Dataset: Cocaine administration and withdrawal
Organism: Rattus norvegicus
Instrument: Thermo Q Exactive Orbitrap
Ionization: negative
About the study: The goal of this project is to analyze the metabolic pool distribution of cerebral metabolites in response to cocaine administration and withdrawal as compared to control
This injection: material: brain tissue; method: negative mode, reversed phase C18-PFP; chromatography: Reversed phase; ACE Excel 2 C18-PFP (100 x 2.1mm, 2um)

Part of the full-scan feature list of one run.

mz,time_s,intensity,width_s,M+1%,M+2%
395.9,349,1.3e4,3,-,-
938.4,349,1.3e4,8,-,-
931.8,349,1.3e4,7,-,-
929.8,349,1.2e4,3,-,-
383.2,349,1.2e4,3,-,-
905.7,349,1.2e4,5,-,-
878.8,349,1.2e4,4,-,-
892.9,349,9.7e3,1,-,-
384.3,349,7.2e3,4,-,-
824.5,349,6.3e3,14,-,-
785.0,349,6.0e3,4,-,-
776.9,349,5.6e3,6,-,-
379.4,349,1.2e4,3,-,-
569.9,349,1.0e4,2,-,-
829.5,349,9.0e3,4,-,-
441.3,349,7.7e3,6,-,-
755.5,349,7.1e3,4,-,-
556.3,349,7.0e3,3,-,-
201.2,349,5.3e3,24,-,-
625.3,349,5.2e3,7,-,-
669.4,349,4.9e3,5,-,-
871.3,349,1.9e4,5,-,-
914.2,349,1.8e4,10,-,-
443.5,349,1.4e4,3,47,-
925.7,349,1.3e4,2,-,-
953.6,349,1.2e4,5,-,-
920.1,349,1.1e4,6,-,-
349.5,349,1.0e4,3,-,-
845.9,349,9.8e3,6,-,-
397.3,349,8.2e3,4,-,-
639.2,349,7.5e3,3,-,-
429.1,349,7.5e3,7,-,-
716.8,349,7.2e3,4,-,-
679.7,349,6.9e3,13,-,-
605.7,349,6.6e3,4,-,-
515.3,349,6.4e3,3,-,-
771.7,349,5.4e3,6,-,-
910.3,350,2.4e4,5,-,-
993.3,350,1.6e4,6,-,-
351.4,350,1.5e4,5,-,-
